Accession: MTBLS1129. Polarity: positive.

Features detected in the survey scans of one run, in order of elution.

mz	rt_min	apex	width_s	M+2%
562.522	4.03	1.8e4	1	-
700.937	4.04	9.8e4	2	-
568.164	4.04	9.5e4	2	-
570.531	4.04	9.1e4	2	-
565.547	4.04	8.6e4	2	-
570.149	4.04	7.5e4	2	-
564.154	4.04	7.1e4	2	-
557.540	4.04	7.0e4	2	-
570.932	4.04	6.9e4	2	-
569.327	4.04	6.1e4	2	-
708.912	4.04	5.9e4	2	40
700.683	4.04	5.8e4	2	-
710.411	4.04	5.3e4	2	-
570.329	4.04	5.0e4	2	-
708.173	4.04	4.9e4	2	-
936.563	4.04	4.8e4	2	-
708.661	4.04	4.6e4	2	-
573.730	4.04	4.5e4	2	-
566.124	4.04	4.2e4	2	-
710.663	4.04	3.9e4	2	-
571.131	4.04	3.6e4	2	-
701.436	4.04	3.4e4	2	-
937.210	4.04	3.1e4	2	-
565.925	4.04	2.9e4	2	-
937.879	4.04	2.7e4	1	-
558.521	4.04	2.5e4	1	-
566.928	4.04	2.1e4	2	-
571.324	4.04	1.9e4	1	-
701.657	4.04	1.5e4	1	-
948.586	4.04	9.6e4	2	-
574.351	4.04	8.9e4	2	-
711.943	4.04	8.6e4	2	-
950.240	4.04	7.5e4	2	-
581.539	4.04	6.1e4	2	-
936.237	4.04	6.0e4	2	-
562.945	4.04	6.0e4	2	-
582.537	4.04	5.8e4	2	-
711.692	4.04	5.7e4	1	-
559.549	4.04	5.6e4	2	-
574.936	4.04	5.6e4	2	-
721.417	4.04	5.5e4	2	-
721.168	4.04	5.0e4	2	-
719.179	4.04	4.8e4	2	-
581.142	4.04	4.8e4	2	-
583.337	4.04	4.3e4	2	-
953.869	4.04	4.1e4	2	-
952.226	4.04	3.5e4	1	-
574.731	4.04	3.1e4	2	-
567.327	4.04	3.0e4	2	-
571.527	4.04	3.0e4	1	-
954.212	4.04	2.9e4	1	-
567.128	4.04	2.5e4	2	-
579.336	4.05	9.1e4	3	-
963.259	4.05	8.6e4	2	-
732.172	4.05	5.8e4	2	-
589.945	4.05	5.6e4	1	-
719.669	4.05	5.3e4	2	-
719.919	4.05	4.9e4	2	-
579.136	4.05	4.5e4	2	-
712.919	4.05	4.3e4	2	-
579.937	4.05	3.9e4	2	-
563.150	4.05	3.8e4	1	-
575.935	4.05	3.6e4	2	-
703.409	4.05	3.6e4	3	-
584.339	4.05	3.2e4	2	-
968.548	4.05	3.1e4	1	-
580.139	4.05	2.8e4	1	-
968.879	4.05	2.7e4	1	-
575.154	4.05	9.9e4	1	-
588.543	4.05	9.3e4	2	-
581.766	4.05	8.5e4	2	-
590.568	4.05	8.4e4	2	-
571.751	4.05	7.9e4	2	-
591.341	4.05	7.4e4	2	-
587.942	4.05	7.2e4	2	-
964.912	4.05	7.0e4	2	-
730.181	4.05	6.6e4	2	-
586.940	4.05	6.3e4	2	-
583.736	4.05	6.0e4	1	-
568.350	4.05	5.9e4	2	-
575.359	4.05	5.7e4	2	-
730.925	4.05	5.6e4	2	-
588.741	4.05	5.5e4	2	-
732.427	4.05	5.3e4	2	-
722.695	4.05	5.1e4	2	-
724.177	4.05	5.0e4	2	-
590.342	4.05	4.9e4	3	-
584.741	4.05	4.2e4	2	-
592.140	4.05	3.7e4	1	-
723.921	4.05	3.6e4	1	-
730.429	4.05	2.6e4	1	-
493.299	4.05	2.5e4	2	-
588.936	4.05	2.5e4	2	-
592.546	4.06	9.9e4	2	-
580.555	4.06	9.5e4	2	-
722.946	4.06	8.8e4	3	-
977.934	4.06	8.7e4	2	-
577.158	4.06	7.7e4	3	-
600.146	4.06	6.9e4	2	41
599.149	4.06	6.9e4	2	-
